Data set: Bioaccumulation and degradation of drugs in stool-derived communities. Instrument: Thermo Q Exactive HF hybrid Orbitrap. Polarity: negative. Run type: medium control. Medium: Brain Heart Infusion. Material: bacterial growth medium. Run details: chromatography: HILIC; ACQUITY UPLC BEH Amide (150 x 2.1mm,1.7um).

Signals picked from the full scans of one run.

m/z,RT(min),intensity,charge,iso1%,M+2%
246.153,1.81,3.8e5,-,-,-
162.042,1.81,3.3e5,-,-,-
170.996,1.81,3.0e5,-,-,-
367.140,1.81,1.9e5,-,-,-
359.071,1.81,1.1e5,-,-,-
113.008,1.82,2.9e5,-,-,-
360.130,1.82,2.4e5,1,23,-
355.113,1.82,1.3e5,-,-,-
101.060,1.82,1.2e5,-,-,-
290.161,1.82,1.1e5,-,-,-
271.046,1.82,9.9e4,-,-,-
256.094,1.82,3.2e5,-,-,-
302.100,1.82,2.7e5,-,-,-
492.199,1.82,2.2e5,-,-,-
260.096,1.82,1.2e5,-,-,-
194.103,1.83,8.3e5,-,-,-
343.151,1.83,3.2e5,-,-,-
260.078,1.83,1.8e5,-,-,-
203.160,1.83,1.7e5,-,-,-
225.090,1.83,1.5e5,-,-,-
211.082,1.84,1.1e6,1,7,-
165.019,1.84,6.0e5,1,11,-
201.053,1.84,3.6e5,-,-,-
288.055,1.84,2.1e5,-,-,-
244.119,1.84,1.0e5,-,-,-
217.072,1.84,1.3e6,1,12,-
305.034,1.84,1.2e6,1,12,-
279.070,1.84,8.3e5,-,-,-
297.119,1.84,6.3e5,1,15,-
365.107,1.84,2.3e5,-,-,-
291.034,1.84,1.8e5,-,-,-
135.056,1.84,1.6e5,-,-,-
162.022,1.84,1.3e5,-,-,-
203.050,1.84,1.2e5,-,-,-
206.103,1.84,1.0e5,-,-,-
218.046,1.85,2.3e5,-,-,-
111.008,1.85,9.7e4,-,-,-
90.987,1.85,9.2e4,-,-,-
61.987,1.86,8.6e5,-,-,-
267.099,1.86,7.5e5,1,16,-
